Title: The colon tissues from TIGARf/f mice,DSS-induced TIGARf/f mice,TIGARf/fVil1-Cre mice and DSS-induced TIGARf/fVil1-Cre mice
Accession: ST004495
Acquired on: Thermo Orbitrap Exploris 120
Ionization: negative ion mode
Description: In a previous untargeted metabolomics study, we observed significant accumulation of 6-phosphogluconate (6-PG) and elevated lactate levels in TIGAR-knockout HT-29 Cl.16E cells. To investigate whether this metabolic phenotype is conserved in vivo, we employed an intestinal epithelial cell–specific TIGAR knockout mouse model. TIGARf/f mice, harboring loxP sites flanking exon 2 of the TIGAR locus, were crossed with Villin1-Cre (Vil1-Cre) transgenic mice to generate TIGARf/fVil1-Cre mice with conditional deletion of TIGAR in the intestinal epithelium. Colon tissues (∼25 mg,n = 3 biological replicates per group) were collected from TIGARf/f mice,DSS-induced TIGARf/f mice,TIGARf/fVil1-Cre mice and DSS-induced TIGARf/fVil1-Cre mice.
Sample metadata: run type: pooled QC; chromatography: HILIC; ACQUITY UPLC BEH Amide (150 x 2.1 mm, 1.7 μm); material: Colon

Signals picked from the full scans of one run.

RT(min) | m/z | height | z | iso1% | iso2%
1.78 | 216.051 | 1.1e5 | - | - | -
1.78 | 183.103 | 1.0e5 | - | - | -
1.79 | 305.078 | 6.5e5 | - | - | -
1.80 | 209.155 | 1.0e6 | 1 | 16 | -
1.80 | 253.145 | 9.4e5 | 1 | 13 | -
1.80 | 414.213 | 3.3e5 | 1 | 20 | -
1.80 | 455.316 | 2.6e5 | 1 | 28 | -
1.80 | 595.136 | 1.4e5 | - | - | -
1.81 | 335.148 | 2.3e5 | 1 | 24 | -
1.81 | 297.135 | 2.2e5 | - | - | -
1.81 | 561.313 | 1.6e5 | 1 | 34 | -
1.83 | 177.092 | 6.2e5 | - | - | -
1.83 | 263.023 | 1.8e5 | - | - | -
1.85 | 125.036 | 7.6e5 | - | - | -
1.85 | 348.275 | 2.9e5 | - | - | -
1.85 | 259.095 | 1.9e5 | - | - | -
1.85 | 480.985 | 1.2e5 | - | - | -
1.86 | 86.025 | 1.1e6 | - | - | -
1.86 | 160.062 | 4.3e5 | - | - | -
1.87 | 233.093 | 4.3e5 | 1 | 16 | -
1.87 | 229.930 | 2.1e5 | - | - | -
1.87 | 556.268 | 1.0e5 | - | - | -
1.88 | 171.103 | 9.8e5 | 1 | 10 | -
1.88 | 270.207 | 2.4e5 | - | - | -
1.88 | 457.332 | 1.9e5 | - | - | -
1.89 | 160.037 | 1.7e5 | - | - | -
1.89 | 80.002 | 1.6e5 | - | - | -
1.89 | 133.027 | 1.1e5 | - | - | -
1.90 | 145.027 | 2.1e5 | - | - | -
1.90 | 605.339 | 1.8e5 | - | - | -
1.90 | 353.943 | 1.2e5 | - | - | -
1.90 | 133.992 | 1.2e5 | - | - | -
1.91 | 271.940 | 3.2e5 | - | - | -
1.91 | 268.130 | 1.1e5 | - | - | -
1.92 | 99.009 | 2.3e5 | - | - | -
1.92 | 398.981 | 1.7e5 | - | - | -
1.92 | 435.946 | 1.3e5 | - | - | -
1.93 | 409.110 | 1.2e5 | - | - | -
1.95 | 167.979 | 8.6e5 | - | - | -
1.95 | 262.971 | 2.9e5 | - | - | -
1.95 | 213.150 | 2.8e5 | - | - | -
1.95 | 420.275 | 1.0e5 | - | - | -
1.96 | 147.030 | 1.1e6 | 1 | 6 | -
1.96 | 85.004 | 1.1e6 | - | - | -
1.96 | 183.007 | 4.7e5 | - | - | -
1.96 | 649.365 | 1.5e5 | - | - | -
1.96 | 161.046 | 1.3e5 | - | - | -
1.96 | 268.964 | 1.2e5 | - | - | -
1.96 | 264.966 | 9.9e4 | - | - | -
1.97 | 93.021 | 9.6e5 | - | - | -
1.97 | 99.009 | 4.2e5 | - | - | -
1.97 | 263.968 | 3.5e5 | - | - | -
1.97 | 145.027 | 2.7e5 | - | - | -
1.97 | 135.042 | 2.5e5 | - | - | -
1.97 | 190.036 | 1.7e5 | - | - | -
1.97 | 185.004 | 1.4e5 | - | - | -
1.97 | 118.016 | 1.4e5 | - | - | -
1.97 | 345.971 | 1.1e5 | - | - | -
1.98 | 84.991 | 3.4e5 | - | - | -
1.98 | 160.037 | 2.2e5 | - | - | -
1.98 | 83.025 | 1.5e5 | - | - | -
1.98 | 117.021 | 1.3e5 | - | - | -
1.98 | 212.927 | 1.2e5 | - | - | -
1.99 | 149.987 | 1.0e6 | - | - | -
1.99 | 122.976 | 4.5e5 | - | - | -
1.99 | 96.020 | 2.9e5 | - | - | -
1.99 | 80.002 | 2.0e5 | - | - | -
1.99 | 146.035 | 1.6e5 | - | - | -
1.99 | 144.032 | 1.5e5 | - | - | -
1.99 | 119.024 | 1.1e5 | - | - | -
2.01 | 101.024 | 1.1e6 | - | - | -
2.01 | 71.014 | 7.1e5 | - | - | -
2.01 | 83.014 | 4.2e5 | - | - | -
2.01 | 245.057 | 2.5e5 | - | - | -
2.01 | 161.003 | 1.4e5 | - | - | -
2.01 | 481.983 | 1.1e5 | - | - | -
2.02 | 210.931 | 1.1e5 | - | - | -
2.03 | 200.945 | 1.1e5 | - | - | -
2.04 | 119.970 | 2.5e5 | - | - | -
2.04 | 239.165 | 1.6e5 | - | - | -
2.04 | 399.979 | 1.1e5 | - | - | -
2.05 | 119.970 | 2.9e5 | - | - | -
2.05 | 316.979 | 2.5e5 | - | - | -
2.05 | 407.328 | 1.2e5 | - | - | -
2.05 | 189.861 | 1.1e5 | - | - | -
2.06 | 215.165 | 2.0e5 | - | - | -
2.06 | 214.904 | 1.0e5 | - | - | -
2.06 | 221.082 | 4.7e5 | - | - | -
2.06 | 159.064 | 2.3e5 | - | - | -
2.06 | 693.391 | 1.3e5 | - | - | -
2.07 | 84.991 | 3.6e5 | - | - | -
2.07 | 96.020 | 3.2e5 | - | - | -
2.07 | 135.042 | 2.8e5 | - | - | -
2.07 | 157.087 | 1.5e5 | - | - | -
2.07 | 125.892 | 1.3e5 | - | - | -
2.08 | 93.021 | 1.1e6 | - | - | -
2.08 | 145.027 | 2.4e5 | - | - | -
2.08 | 160.037 | 2.3e5 | - | - | -
2.08 | 389.269 | 2.3e5 | - | - | -
2.08 | 146.035 | 1.8e5 | - | - | -
2.08 | 121.016 | 1.4e5 | - | - | -
2.08 | 118.016 | 1.3e5 | - | - | -
2.08 | 303.085 | 1.1e5 | - | - | -
2.10 | 264.966 | 1.5e5 | - | - | -
2.10 | 298.024 | 1.5e5 | - | - | -
2.10 | 175.018 | 9.8e4 | - | - | -
2.11 | 101.024 | 9.7e5 | - | - | -
2.11 | 111.009 | 8.3e5 | - | - | -
2.11 | 263.968 | 7.4e5 | - | - | -
2.11 | 89.024 | 7.4e5 | - | - | -
2.11 | 75.009 | 7.1e5 | - | - | -
2.11 | 183.007 | 7.0e5 | - | - | -
2.11 | 85.029 | 6.4e5 | - | - | -
2.11 | 149.061 | 6.1e5 | - | - | -
2.11 | 262.971 | 4.9e5 | - | - | -
2.11 | 83.014 | 3.6e5 | - | - | -
2.11 | 268.964 | 3.2e5 | - | - | -
2.11 | 119.035 | 2.7e5 | - | - | -
2.11 | 185.004 | 2.2e5 | - | - | -
2.11 | 229.020 | 1.6e5 | - | - | -
2.11 | 246.953 | 1.5e5 | - | - | -
2.11 | 231.064 | 1.4e5 | - | - | -
2.11 | 345.971 | 1.4e5 | - | - | -
2.11 | 239.924 | 1.0e5 | - | - | -
2.12 | 155.061 | 1.7e5 | - | - | -
2.12 | 284.953 | 1.5e5 | - | - | -
2.12 | 912.576 | 1.2e5 | - | - | -
2.12 | 241.923 | 1.1e5 | - | - | -
2.13 | 161.036 | 1.5e5 | - | - | -
2.13 | 164.986 | 1.2e5 | - | - | -
2.14 | 356.103 | 5.0e5 | - | - | -
2.14 | 455.316 | 2.6e5 | 1 | 31 | -
2.14 | 339.087 | 1.3e5 | - | - | -
2.15 | 144.046 | 8.4e5 | - | - | -
2.15 | 189.067 | 2.0e5 | - | - | -
2.15 | 432.896 | 1.3e5 | - | - | -
2.15 | 353.233 | 1.2e5 | - | - | -
2.15 | 200.047 | 1.1e5 | - | - | -
2.16 | 279.029 | 6.5e5 | - | - | -
2.16 | 129.056 | 5.4e5 | - | - | -
2.16 | 89.966 | 3.4e5 | - | - | -
2.16 | 277.965 | 2.8e5 | - | - | -
2.16 | 81.953 | 1.5e5 | - | - | -
2.16 | 136.026 | 1.4e5 | - | - | -
2.17 | 120.975 | 5.5e5 | - | - | -
2.17 | 96.020 | 4.4e5 | - | - | -
2.17 | 84.991 | 4.3e5 | - | - | -
2.17 | 249.892 | 3.4e5 | - | - | -
2.17 | 145.027 | 3.4e5 | - | - | -
2.17 | 135.042 | 3.1e5 | - | - | -
2.17 | 160.037 | 2.6e5 | - | - | -
2.17 | 283.914 | 1.9e5 | - | - | -
2.17 | 146.035 | 1.8e5 | - | - | -
2.17 | 289.931 | 1.7e5 | - | - | -
2.17 | 144.032 | 1.7e5 | - | - | -
2.17 | 374.908 | 1.4e5 | - | - | -
2.17 | 111.056 | 1.4e5 | - | - | -
2.18 | 262.941 | 9.3e5 | - | - | -
2.18 | 203.087 | 6.3e5 | - | - | -
2.18 | 301.887 | 2.7e5 | - | - | -
2.18 | 199.988 | 2.4e5 | - | - | -
2.18 | 173.882 | 2.3e5 | - | - | -
2.18 | 152.911 | 2.1e5 | - | - | -
2.18 | 203.074 | 1.5e5 | - | - | -
2.18 | 161.022 | 1.5e5 | - | - | -
2.18 | 133.027 | 1.5e5 | - | - | -
2.18 | 280.940 | 1.5e5 | - | - | -
2.18 | 157.976 | 1.4e5 | - | - | -
2.18 | 220.927 | 1.1e5 | - | - | -
2.18 | 490.884 | 1.0e5 | - | - | -
2.19 | 253.985 | 7.0e5 | - | - | -
2.19 | 120.973 | 3.2e5 | - | - | -
2.19 | 361.967 | 2.3e5 | - | - | -
2.19 | 300.949 | 1.8e5 | - | - | -
2.19 | 339.985 | 1.7e5 | - | - | -
2.19 | 338.987 | 1.7e5 | - | - | -
2.19 | 177.935 | 1.6e5 | - | - | -
2.19 | 314.958 | 1.5e5 | - | - | -
2.19 | 303.883 | 1.4e5 | - | - | -
2.19 | 292.931 | 1.3e5 | - | - | -
2.19 | 290.954 | 1.3e5 | - | - | -
2.19 | 310.959 | 1.1e5 | - | - | -
2.19 | 145.049 | 1.1e5 | - | - | -
2.19 | 347.918 | 1.0e5 | - | - | -
2.19 | 171.874 | 1.0e5 | - | - | -
2.20 | 247.892 | 1.1e6 | - | - | -
2.20 | 195.998 | 8.6e5 | - | - | -
2.20 | 286.982 | 6.0e5 | - | - | -
2.20 | 121.980 | 5.6e5 | - | - | -
2.20 | 119.971 | 4.8e5 | - | - | -
2.20 | 112.017 | 4.2e5 | - | - | -
2.20 | 292.976 | 4.0e5 | - | - | -
2.20 | 222.874 | 3.8e5 | - | - | -
2.20 | 246.895 | 3.2e5 | - | - | -
2.20 | 253.032 | 2.8e5 | - | - | -
2.20 | 275.960 | 2.3e5 | - | - | -
2.20 | 294.973 | 2.3e5 | - | - | -
2.20 | 261.003 | 2.0e5 | - | - | -
2.20 | 199.902 | 1.9e5 | - | - | -
2.20 | 119.024 | 1.7e5 | - | - | -
2.20 | 271.984 | 1.6e5 | - | - | -
2.20 | 289.957 | 1.6e5 | - | - | -
2.20 | 296.972 | 1.5e5 | - | - | -
2.20 | 247.899 | 1.4e5 | - | - | -
2.20 | 176.008 | 1.3e5 | - | - | -
2.20 | 202.916 | 1.2e5 | - | - | -
2.20 | 215.939 | 1.1e5 | - | - | -
2.20 | 182.971 | 1.0e5 | - | - | -
2.21 | 287.980 | 5.6e5 | - | - | -
2.21 | 309.962 | 4.6e5 | - | - | -
2.21 | 226.961 | 4.2e5 | - | - | -
2.21 | 227.958 | 3.7e5 | - | - | -
2.21 | 224.871 | 3.7e5 | - | - | -
2.21 | 270.964 | 2.8e5 | - | - | -
2.21 | 266.915 | 2.7e5 | - | - | -
2.21 | 288.977 | 2.5e5 | - | - | -
2.21 | 168.979 | 2.4e5 | - | - | -
2.21 | 228.956 | 1.7e5 | - | - | -
2.21 | 390.967 | 1.6e5 | - | - | -
2.21 | 277.957 | 1.2e5 | - | - | -
2.21 | 232.955 | 1.2e5 | - | - | -
2.21 | 269.967 | 1.1e5 | - | - | -
2.22 | 308.964 | 3.4e5 | - | - | -
2.22 | 351.012 | 2.3e5 | - | - | -
2.22 | 360.969 | 1.2e5 | - | - | -
2.23 | 213.150 | 1.4e5 | - | - | -
2.25 | 315.197 | 1.4e5 | - | - | -
2.25 | 435.288 | 9.9e4 | - | - | -
2.25 | 149.061 | 7.8e5 | 1 | 9 | -
2.25 | 231.064 | 2.7e5 | - | - | -
2.26 | 93.021 | 1.0e6 | - | - | -
2.26 | 96.020 | 3.4e5 | - | - | -
2.26 | 145.027 | 2.8e5 | - | - | -
2.26 | 117.021 | 1.4e5 | - | - | -
2.26 | 215.165 | 1.4e5 | - | - | -
2.26 | 389.269 | 1.4e5 | - | - | -
2.26 | 332.059 | 1.3e5 | - | - | -
2.26 | 357.120 | 1.2e5 | - | - | -
2.27 | 649.365 | 1.3e5 | - | - | -
2.27 | 118.016 | 1.3e5 | - | - | -
2.27 | 339.088 | 1.2e5 | - | - | -
2.28 | 240.925 | 2.6e5 | - | - | -
2.28 | 118.051 | 1.3e5 | - | - | -
2.29 | 129.056 | 7.3e5 | - | - | -
2.29 | 247.072 | 1.5e5 | - | - | -
2.29 | 227.074 | 1.2e5 | - | - | -
2.29 | 159.042 | 1.1e5 | - | - | -
2.30 | 888.576 | 3.6e5 | - | - | -
2.30 | 890.590 | 3.4e5 | 1 | 53 | -
2.30 | 195.933 | 1.4e5 | - | - | -
2.31 | 304.094 | 7.7e5 | 1 | 17 | -
2.31 | 191.984 | 4.2e5 | - | - | -
2.31 | 465.986 | 1.0e5 | - | - | -
2.32 | 199.061 | 1.4e5 | - | - | -
2.32 | 149.987 | 1.3e5 | - | - | -
2.32 | 213.906 | 1.2e5 | - | - | -
2.33 | 892.606 | 2.3e5 | - | - | -
2.33 | 747.518 | 1.8e5 | 1 | 57 | -
2.33 | 184.981 | 1.8e5 | - | - | -
2.33 | 264.158 | 1.5e5 | - | - | -
2.33 | 216.943 | 1.1e5 | - | - | -
2.33 | 852.612 | 1.1e5 | - | - | -
2.34 | 239.946 | 1.2e5 | - | - | -
2.35 | 100.004 | 6.8e5 | - | - | -
2.35 | 157.971 | 3.8e5 | - | - | -
2.35 | 221.082 | 3.5e5 | - | - | -
2.35 | 889.579 | 2.1e5 | - | - | -
2.35 | 298.024 | 2.1e5 | - | - | -
2.35 | 176.997 | 1.6e5 | - | - | -
2.35 | 199.891 | 1.5e5 | - | - | -
2.35 | 850.592 | 1.3e5 | - | - | -
2.35 | 214.904 | 1.1e5 | - | - | -
2.36 | 593.130 | 7.7e5 | 1 | 32 | -
2.36 | 433.221 | 3.4e5 | 1 | 29 | -
2.36 | 197.894 | 1.7e5 | - | - | -
2.36 | 893.611 | 1.3e5 | - | - | -
2.36 | 324.179 | 1.3e5 | - | - | -
2.36 | 407.256 | 1.1e5 | - | - | -
2.37 | 333.207 | 5.2e5 | 1 | 29 | -
2.37 | 315.197 | 3.9e5 | 1 | 26 | -
2.37 | 436.195 | 1.4e5 | - | - | -
2.37 | 693.391 | 1.3e5 | - | - | -
2.37 | 301.104 | 1.2e5 | - | - | -
2.37 | 414.213 | 1.0e5 | - | - | -
2.37 | 227.074 | 1.0e5 | - | - | -
2.38 | 93.021 | 1.1e6 | - | - | -
2.38 | 135.042 | 2.7e5 | - | - | -
2.38 | 288.996 | 2.0e5 | - | - | -
2.38 | 117.021 | 1.5e5 | - | - | -
2.38 | 277.060 | 1.3e5 | - | - | -
2.38 | 136.026 | 1.2e5 | - | - | -
2.38 | 379.296 | 1.1e5 | - | - | -
2.38 | 96.020 | 3.4e5 | - | - | -
2.38 | 145.027 | 2.8e5 | - | - | -
2.38 | 119.024 | 1.5e5 | - | - | -
2.38 | 92.025 | 1.2e5 | - | - | -
2.38 | 161.022 | 1.2e5 | - | - | -
2.38 | 191.013 | 1.2e5 | - | - | -
2.39 | 112.986 | 8.0e5 | - | - | -
2.40 | 847.561 | 3.1e5 | - | - | -
2.40 | 869.564 | 2.5e5 | - | - | -
2.40 | 457.332 | 1.3e5 | - | - | -
2.41 | 867.548 | 3.3e5 | 1 | 57 | -
2.41 | 849.576 | 2.1e5 | - | - | -
2.42 | 409.273 | 2.2e5 | - | - | -
2.42 | 204.053 | 1.2e5 | - | - | -
2.42 | 851.594 | 1.1e5 | - | - | -
2.43 | 328.104 | 1.5e5 | - | - | -
2.43 | 870.568 | 1.3e5 | - | - | -
2.43 | 346.114 | 1.2e5 | - | - | -
2.44 | 848.566 | 1.6e5 | - | - | -
2.44 | 102.010 | 1.1e5 | - | - | -
2.45 | 174.968 | 3.6e5 | - | - | -
2.45 | 145.027 | 3.0e5 | - | - | -
2.45 | 862.560 | 2.0e5 | 1 | 60 | -
2.45 | 133.027 | 1.5e5 | - | - | -
2.45 | 239.060 | 1.4e5 | - | - | -
2.45 | 242.920 | 1.2e5 | - | - | -
2.45 | 226.929 | 1.1e5 | - | - | -
2.45 | 217.017 | 1.0e5 | - | - | -
2.46 | 866.590 | 1.1e6 | 1 | 47 | -
2.46 | 843.549 | 6.3e5 | 1 | 56 | -
2.46 | 187.134 | 1.8e5 | - | - | -
2.46 | 121.016 | 1.5e5 | - | - | -
2.46 | 280.932 | 1.5e5 | - | - | -
2.46 | 826.596 | 1.1e5 | - | - | -
2.47 | 868.605 | 6.6e5 | - | - | -
2.47 | 172.040 | 2.9e5 | - | - | -
2.47 | 181.961 | 2.8e5 | 1 | 22 | -
2.47 | 144.032 | 1.7e5 | - | - | -
2.47 | 470.323 | 1.7e5 | - | - | -
2.47 | 174.056 | 1.6e5 | - | - | -
2.47 | 167.979 | 1.6e5 | - | - | -
2.47 | 216.082 | 1.3e5 | - | - | -
2.47 | 871.574 | 1.2e5 | - | - | -
2.47 | 925.551 | 1.1e5 | - | - | -
2.47 | 264.099 | 1.1e5 | - | - | -
2.48 | 278.990 | 6.1e5 | - | - | -
2.48 | 841.535 | 2.1e5 | 1 | 58 | -
2.48 | 204.881 | 1.1e5 | - | - | -
2.48 | 87.045 | 1.0e5 | - | - | -
2.49 | 80.965 | 5.6e5 | - | - | -
2.49 | 268.044 | 4.9e5 | - | - | -
2.49 | 80.002 | 2.4e5 | - | - | -
2.49 | 300.006 | 1.6e5 | - | - | -
2.49 | 290.026 | 1.5e5 | - | - | -
2.49 | 241.025 | 1.4e5 | - | - | -
2.49 | 276.016 | 1.3e5 | - | - | -
2.49 | 305.001 | 1.1e5 | - | - | -
2.49 | 194.082 | 1.1e5 | - | - | -
2.50 | 215.995 | 5.5e5 | - | - | -
2.50 | 265.069 | 3.9e5 | - | - | -
2.50 | 363.037 | 1.9e5 | - | - | -
2.50 | 205.048 | 1.1e5 | - | - | -
2.50 | 373.984 | 1.1e5 | - | - | -
2.50 | 159.945 | 1.0e5 | - | - | -
2.51 | 134.895 | 5.8e5 | - | - | -
2.51 | 281.034 | 3.7e5 | - | - | -
2.51 | 291.981 | 2.8e5 | - | - | -
2.51 | 948.593 | 2.1e5 | 1 | 42 | -
2.51 | 369.054 | 2.0e5 | - | - | -
2.51 | 297.998 | 1.9e5 | - | - | -
2.51 | 136.892 | 1.9e5 | - | - | -
2.51 | 364.977 | 1.8e5 | - | - | -
2.51 | 195.012 | 1.7e5 | - | - | -
2.51 | 269.139 | 1.6e5 | - | - | -
2.51 | 309.954 | 1.3e5 | - | - | -
2.51 | 161.914 | 9.8e4 | - | - | -
2.52 | 287.051 | 7.0e5 | - | - | -
2.52 | 80.965 | 6.0e5 | - | - | -
2.52 | 79.957 | 4.3e5 | - | - | -
2.52 | 124.007 | 3.2e5 | - | - | -
2.52 | 317.976 | 2.9e5 | - | - | -
2.52 | 387.026 | 2.5e5 | - | - | -
2.52 | 303.025 | 2.0e5 | - | - | -
2.52 | 399.979 | 1.7e5 | - | - | -
2.52 | 821.550 | 1.6e5 | 1 | 50 | -
2.52 | 1004.581 | 1.3e5 | - | - | -
2.52 | 212.023 | 1.3e5 | - | - | -
2.52 | 545.015 | 1.2e5 | - | - | -
2.52 | 998.565 | 1.1e5 | 1 | 82 | -
2.52 | 382.091 | 1.1e5 | - | - | -
2.52 | 172.958 | 1.0e5 | - | - | -
2.52 | 265.057 | 1.0e5 | - | - | -
2.53 | 153.982 | 1.1e6 | - | - | -
2.53 | 838.560 | 9.6e5 | 1 | 51 | -
2.53 | 112.986 | 8.8e5 | - | - | -
2.53 | 381.009 | 4.9e5 | 1 | 21 | -
2.53 | 824.571 | 3.0e5 | - | - | -
2.53 | 869.610 | 2.9e5 | 1 | 45 | -
2.53 | 946.579 | 2.9e5 | 1 | 49 | -
2.53 | 463.012 | 2.8e5 | - | - | -
2.53 | 445.114 | 2.5e5 | - | - | -
2.53 | 398.982 | 2.4e5 | - | - | -
2.53 | 950.608 | 1.6e5 | - | - | -
2.53 | 157.087 | 1.5e5 | - | - | -
2.53 | 435.947 | 1.3e5 | - | - | -
2.53 | 471.335 | 1.3e5 | - | - | -
2.53 | 827.561 | 1.2e5 | - | - | -
2.53 | 320.997 | 1.1e5 | - | - | -
